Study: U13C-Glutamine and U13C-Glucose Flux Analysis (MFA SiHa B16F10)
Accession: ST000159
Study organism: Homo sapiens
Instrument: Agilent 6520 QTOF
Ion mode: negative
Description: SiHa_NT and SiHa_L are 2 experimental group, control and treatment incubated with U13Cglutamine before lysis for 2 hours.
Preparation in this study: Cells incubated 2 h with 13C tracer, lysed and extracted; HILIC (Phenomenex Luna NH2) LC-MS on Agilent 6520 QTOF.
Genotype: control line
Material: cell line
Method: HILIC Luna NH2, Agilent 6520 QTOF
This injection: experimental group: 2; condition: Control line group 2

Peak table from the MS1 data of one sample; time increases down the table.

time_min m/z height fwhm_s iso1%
26.53 417.870 1.0e3 22 -
26.55 595.794 2.1e3 42 -
26.55 733.770 1.2e3 242 -
26.55 735.769 1.1e3 40 -
26.55 176.980 1.0e3 8 -
26.55 684.787 9.1e2 15 -
26.56 374.857 1.1e3 26 -
26.56 598.821 9.8e2 16 -
26.58 264.007 1.4e3 88 -
26.58 804.767 1.0e3 54 60
26.58 175.958 1.0e3 8 -
26.58 698.767 1.0e3 13 -
26.60 146.028 1.1e3 93 -
26.61 436.970 2.2e3 170 -
26.61 356.994 1.6e3 137 36
26.61 597.821 1.4e3 15 -
26.61 623.822 1.1e3 39 -
26.61 514.946 1.1e3 25 -
26.61 392.854 9.3e2 38 -
26.63 339.896 2.8e3 140 -
26.63 516.814 1.7e3 16 -
26.63 623.827 1.2e3 7 -
26.63 544.847 9.4e2 52 -
26.65 134.973 1.4e3 30 -
26.65 699.792 1.2e3 15 -
26.65 198.954 1.1e3 51 -
26.65 521.848 1.0e3 20 -
26.66 276.880 1.6e3 65 -
26.66 285.096 1.3e3 29 -
26.66 276.928 1.3e3 53 -
26.68 314.882 2.2e3 20 -
26.68 431.835 1.9e3 197 -
26.68 379.910 1.5e3 29 -
26.68 340.892 1.3e3 8 -
26.68 254.956 1.3e3 27 -
26.68 334.144 1.1e3 40 -
26.68 150.938 8.6e2 25 -
26.70 254.906 2.5e3 18 -
26.70 554.817 2.1e3 305 -
26.71 195.907 2.4e3 23 -
26.71 491.802 1.4e3 259 -
26.71 374.848 1.2e3 13 -
26.71 270.937 1.0e3 10 -
26.71 209.067 8.5e2 9 -
26.73 434.971 1.4e3 82 -
26.73 733.774 8.8e2 8 -
26.75 516.806 1.4e3 13 -
26.75 613.787 1.2e3 29 -
26.75 265.004 1.2e3 16 -
26.75 473.287 1.0e3 10 -
26.75 261.131 9.4e2 6 -
26.80 275.881 2.0e3 294 -
26.80 550.769 1.6e3 189 -
26.80 192.907 1.6e3 45 -
26.80 196.995 1.2e3 7 -
26.80 345.016 9.8e2 18 -
26.80 508.812 8.9e2 16 -
26.80 373.864 8.8e2 31 -
26.81 286.912 1.6e3 25 -
26.81 476.296 9.9e2 6 -
26.83 288.910 1.0e3 22 -
26.86 286.910 2.1e3 5 -
26.86 345.012 1.2e3 13 -
26.86 502.310 8.5e2 9 -
26.88 264.006 1.3e3 10 -
26.90 261.124 1.1e3 6 -
26.91 393.153 1.0e3 52 -
26.91 330.995 1.0e3 6 -
26.91 574.307 9.4e2 15 -
26.91 637.360 9.3e2 9 -
26.93 295.886 1.2e3 22 -
26.93 701.386 9.8e2 7 -
26.95 1158.093 2.8e3 4 -
26.95 1010.030 2.6e3 4 -
26.95 141.017 1.8e3 11 -
26.95 1186.155 1.6e3 6 -
26.95 390.249 1.3e3 11 -
26.95 390.964 1.2e3 46 -
26.95 623.368 1.1e3 15 -
26.95 908.055 1.1e3 8 -
26.95 682.365 9.3e2 15 -
26.95 715.378 8.7e2 10 -
26.96 659.353 1.2e3 13 -
26.96 521.303 1.1e3 6 -
26.96 651.361 1.0e3 9 -
26.96 683.366 8.7e2 25 -
26.96 420.230 8.5e2 14 -
26.98 196.992 1.2e3 21 -
26.98 635.360 1.1e3 37 -
26.98 619.349 8.7e2 9 -
27.00 157.124 1.5e3 28 -
27.00 489.294 1.4e3 7 -
27.00 667.368 1.1e3 17 -
27.00 195.033 1.0e3 7 -
27.00 363.205 9.7e2 17 -
27.00 671.360 9.6e2 24 -
27.01 461.287 2.1e3 22 -
27.01 176.929 1.9e3 28 -
27.01 626.340 1.3e3 15 -
27.01 631.339 9.4e2 12 -
27.01 621.357 9.0e2 6 -
27.03 291.099 1.2e3 10 -
27.03 318.147 1.2e3 14 -
27.03 474.285 1.1e3 27 -
27.03 693.379 1.1e3 7 -
27.03 683.355 9.7e2 10 -
27.03 674.367 9.2e2 28 -
27.03 217.099 8.9e2 12 -
27.05 592.327 1.2e3 41 -
27.05 651.355 1.0e3 6 -
27.05 295.891 9.4e2 23 -
27.05 420.236 8.9e2 8 -
27.05 603.336 8.6e2 28 -
27.06 404.229 1.3e3 20 -
27.06 625.355 1.1e3 9 -
27.06 783.427 1.1e3 13 -
27.06 175.955 1.1e3 16 -
27.06 703.377 1.1e3 18 -
27.06 729.392 9.7e2 22 -
27.06 817.438 9.5e2 25 -
27.06 656.343 9.1e2 11 -
27.06 639.352 8.9e2 14 -
27.06 741.393 8.8e2 15 -
27.08 285.048 2.4e3 48 -
27.08 208.071 1.8e3 45 -
27.08 268.156 1.7e3 19 -
27.08 448.268 1.6e3 45 -
27.08 685.375 1.4e3 34 -
27.08 466.284 1.1e3 24 -
27.08 671.366 1.1e3 24 -
27.08 637.354 1.1e3 27 -
27.08 713.385 1.0e3 15 68
27.08 758.414 1.0e3 8 -
27.08 717.391 9.6e2 11 -
27.08 523.292 9.3e2 10 -
27.08 761.403 8.5e2 8 -
27.08 564.326 8.5e2 23 -
27.08 485.288 8.5e2 7 -
27.10 475.303 2.7e3 55 -
27.10 715.384 1.2e3 39 -
27.10 651.363 1.1e3 25 -
27.10 695.376 9.5e2 15 -
27.10 725.397 8.6e2 24 -
27.10 474.292 8.5e2 8 -
27.10 350.106 8.4e2 8 -
27.11 253.021 2.9e3 70 20
27.11 345.014 1.4e3 16 -
27.11 608.359 1.4e3 6 -
27.11 210.918 1.4e3 8 -
27.11 669.373 1.2e3 31 -
27.11 700.382 1.1e3 12 -
27.11 475.845 1.1e3 11 -
27.11 490.292 1.1e3 25 -
27.11 633.360 1.0e3 19 -
27.11 618.345 9.8e2 20 -
27.11 494.285 9.7e2 16 -
27.11 499.298 9.4e2 37 -
27.11 642.341 8.6e2 26 -
27.11 280.982 8.6e2 32 -
27.11 363.204 8.5e2 21 -
27.13 432.264 2.3e3 54 -
27.13 146.027 1.4e3 6 -
27.13 657.349 1.3e3 20 -
27.13 610.343 8.7e2 13 -
27.15 643.363 2.3e3 39 50
27.15 473.289 2.0e3 79 -
27.15 609.351 1.6e3 35 -
27.15 701.379 1.4e3 15 63
27.15 717.386 1.4e3 19 -
27.15 623.364 1.2e3 14 -
27.15 288.912 1.1e3 9 -
27.15 450.287 1.1e3 22 -
27.15 727.388 1.1e3 32 -
27.15 621.354 9.6e2 11 -
27.15 553.336 9.6e2 12 -
27.16 659.361 1.4e3 41 65
27.16 196.995 1.2e3 18 -
27.16 675.373 1.1e3 21 70
27.16 687.372 1.1e3 40 -
27.16 629.348 1.1e3 7 -
27.16 689.368 1.0e3 41 49
27.16 574.305 1.0e3 9 -
27.16 711.379 9.4e2 24 -
27.16 248.176 9.4e2 23 -
27.16 520.320 9.4e2 17 -
27.16 735.379 9.4e2 21 -
27.16 627.343 9.4e2 21 -
27.16 649.358 9.3e2 11 -
27.18 461.290 2.6e3 70 -
27.18 607.380 2.4e3 51 -
27.18 699.389 2.3e3 30 -
27.18 330.992 2.1e3 37 -
27.18 617.356 1.8e3 27 -
27.18 434.290 1.7e3 44 -
27.18 673.368 1.5e3 32 -
27.18 591.334 1.3e3 62 -
27.18 619.349 1.3e3 24 -
27.18 491.303 1.2e3 19 -
27.18 462.282 1.2e3 17 -
27.18 783.436 1.1e3 21 -
27.18 171.140 1.0e3 13 -
27.18 593.343 9.6e2 57 -
27.18 791.412 8.6e2 33 -
27.18 759.406 8.4e2 17 -
27.20 293.175 2.1e3 20 -
27.20 361.189 1.7e3 72 -
27.20 476.304 1.4e3 16 -
27.20 477.287 1.3e3 27 -
27.20 735.368 1.2e3 13 -
27.20 313.237 1.1e3 16 -
27.20 423.267 1.1e3 9 -
27.20 495.298 9.8e2 26 -
27.20 793.402 8.8e2 9 -
27.20 257.928 8.5e2 12 -
27.21 315.253 2.2e3 17 -
27.21 701.384 1.3e3 27 69
27.21 445.280 1.2e3 19 -
27.21 626.345 1.1e3 7 -
27.21 509.306 1.0e3 22 -
27.21 134.972 9.4e2 35 -
27.21 875.441 8.8e2 20 -
27.21 623.354 8.7e2 14 -
27.21 507.300 8.5e2 21 -
27.23 581.364 1.7e3 48 -
27.23 493.312 1.1e3 20 -
27.23 608.368 1.1e3 16 -
27.23 757.416 9.1e2 18 -
27.23 218.070 9.0e2 7 -
27.23 420.244 8.9e2 7 -
27.25 146.028 2.5e3 139 -
27.25 380.973 1.4e3 14 -
27.25 408.992 1.3e3 19 -
27.25 597.355 1.0e3 22 -
27.25 414.871 8.9e2 10 -
27.26 349.075 1.6e3 21 -
27.26 150.935 1.2e3 48 -
27.26 483.302 1.2e3 42 -
27.26 327.027 1.0e3 17 -
27.26 505.291 9.9e2 21 -
27.26 819.414 9.9e2 34 -
27.26 444.975 8.5e2 10 -
27.28 199.170 1.9e3 21 -
27.28 349.023 1.7e3 23 -
27.28 418.245 1.4e3 16 -
27.28 195.027 1.3e3 16 -
27.28 380.978 9.8e2 31 -
27.28 247.045 9.0e2 22 -
27.28 548.306 8.6e2 9 -
27.30 459.307 2.6e3 50 -
27.30 193.056 1.9e3 41 -
27.30 519.328 1.5e3 46 -
27.30 463.278 1.5e3 38 -
27.31 325.032 2.1e3 22 -
27.31 390.252 2.0e3 49 -
27.31 435.279 1.7e3 57 -
27.31 261.128 1.4e3 41 -
27.31 347.212 1.4e3 41 -
27.31 210.920 1.3e3 7 -
27.31 217.101 1.2e3 58 -
27.31 525.301 9.0e2 9 -
27.33 304.169 1.7e3 70 -
27.33 423.274 1.5e3 11 -
27.33 645.358 1.2e3 41 -
27.33 700.390 9.6e2 25 -
27.33 507.293 8.4e2 10 -
27.35 291.056 2.2e3 11 -
27.35 404.233 1.9e3 60 -
27.35 491.296 1.5e3 11 -
27.35 291.096 1.3e3 13 -
27.35 476.312 1.1e3 7 -
27.35 544.965 9.5e2 16 -
27.35 737.373 9.0e2 20 -
27.35 793.416 8.8e2 28 -
27.36 517.092 2.6e3 21 -
27.36 450.293 1.4e3 9 -
27.36 430.974 1.4e3 18 -
27.36 235.111 1.3e3 16 -
27.36 233.051 1.2e3 5 -
27.36 474.295 1.1e3 13 -
27.36 477.298 1.1e3 28 -
27.36 494.302 9.4e2 14 -
27.36 132.937 9.4e2 19 -
27.38 494.967 1.5e3 20 -
27.38 239.061 1.2e3 20 -
27.38 350.107 1.0e3 36 -
27.40 228.206 1.3e3 23 -
27.40 457.292 1.2e3 55 -
27.40 202.054 1.0e3 23 -
27.40 295.158 9.2e2 15 -
27.41 440.115 1.6e3 25 -
27.41 423.048 1.0e3 15 -
27.41 497.282 9.0e2 25 -
27.43 297.153 1.3e3 22 -
27.43 518.099 9.5e2 10 -
27.43 444.136 9.1e2 7 -
27.45 318.149 1.4e3 82 -
27.45 1030.018 9.7e2 7 -
27.46 279.164 2.3e3 18 -
27.46 749.294 1.4e3 20 53
27.46 491.304 1.0e3 15 -
27.46 644.357 1.0e3 15 -
27.46 450.285 1.0e3 19 -
27.46 420.239 8.9e2 15 -
27.46 270.881 8.6e2 6 -
27.48 192.070 2.0e3 95 -
27.48 195.030 1.2e3 8 -
27.50 157.121 1.2e3 11 -
27.50 377.188 8.7e2 23 -
27.51 209.069 9.2e2 23 -
27.53 418.250 1.1e3 23 -
27.53 372.864 1.1e3 6 -
27.53 281.250 1.1e3 7 -
27.55 489.294 1.5e3 68 -
27.56 445.292 1.1e3 7 -
27.56 354.858 9.9e2 16 -
27.58 275.107 1.9e3 84 -
27.58 417.270 1.1e3 23 -
27.58 291.096 9.1e2 7 -
27.60 177.040 1.8e3 82 -
27.60 270.885 9.7e2 25 -
27.61 446.277 1.0e3 7 -
27.63 467.152 2.9e3 5 -
27.63 521.105 2.3e3 10 -
27.66 517.099 1.6e3 14 -
27.66 277.124 1.1e3 31 -
27.66 349.087 8.5e2 20 -
27.68 521.108 2.6e3 27 38
27.68 520.113 2.0e3 25 -
27.68 325.021 1.3e3 13 -
27.68 445.287 1.1e3 13 -
27.68 462.284 9.7e2 15 -
27.68 270.881 9.6e2 8 -
27.68 334.145 9.4e2 45 -
27.70 463.285 1.0e3 14 -
27.70 414.870 1.0e3 20 -
27.71 432.263 2.1e3 45 -
27.71 603.067 1.6e3 29 47
27.71 361.118 1.5e3 24 -
27.71 491.297 9.8e2 17 -
27.71 259.918 9.3e2 12 -
27.73 261.124 1.7e3 10 -
27.73 347.094 1.7e3 7 -
27.73 284.269 1.2e3 13 -
27.73 268.155 1.2e3 19 -
27.73 330.986 1.2e3 12 -
27.75 171.138 9.4e2 32 -
27.75 393.160 9.2e2 12 -
27.76 448.268 1.5e3 44 -
27.76 546.112 1.0e3 15 -
27.78 285.047 2.0e3 90 -
27.78 223.029 1.4e3 17 -
27.78 418.249 8.9e2 19 -
27.80 468.158 2.6e3 18 33
27.80 311.115 2.0e3 19 -
27.80 193.054 1.5e3 16 -
27.80 517.109 1.4e3 12 -
27.83 420.235 8.7e2 21 -
27.83 563.196 8.4e2 21 -
27.85 428.140 1.3e3 17 -
27.85 155.060 1.2e3 80 -
27.85 195.906 1.1e3 22 -
27.86 61.990 1.0e3 23 -
27.86 380.978 8.6e2 7 -
27.88 261.128 1.5e3 74 -
27.90 463.279 1.0e3 28 -
27.90 493.310 8.8e2 39 -
27.91 691.974 2.3e3 7 -
27.91 1030.010 2.2e3 5 -
27.91 196.994 1.2e3 45 -
27.91 418.243 1.0e3 10 -
27.91 469.276 9.3e2 9 -
27.93 311.112 1.2e3 9 -
27.93 176.894 9.1e2 19 -
27.95 195.033 1.4e3 66 -
27.95 272.882 1.4e3 33 -
27.95 330.990 1.2e3 21 -
27.95 494.962 8.9e2 6 -
27.96 210.931 2.2e3 8 -
27.96 353.857 1.0e3 35 -
27.96 430.250 8.8e2 53 -
27.98 291.103 1.0e3 15 -
27.98 265.005 9.6e2 23 -
27.98 474.287 8.7e2 22 -
28.00 233.046 1.4e3 62 -
28.00 419.085 1.2e3 33 -
28.01 306.076 2.3e3 93 -
28.01 361.190 1.3e3 37 -
28.01 265.295 9.6e2 7 -
28.01 372.870 9.6e2 26 -
28.03 468.154 9.2e2 6 -
28.05 390.249 1.0e3 20 -
28.05 235.114 9.9e2 18 -
28.05 287.909 9.9e2 20 -
28.06 490.804 1.2e3 32 -
28.08 264.006 1.7e3 73 -
28.08 433.136 1.3e3 32 -
28.08 465.281 1.0e3 14 -
28.08 444.971 9.6e2 19 -
28.08 519.334 9.1e2 9 -
28.08 377.188 8.7e2 23 -
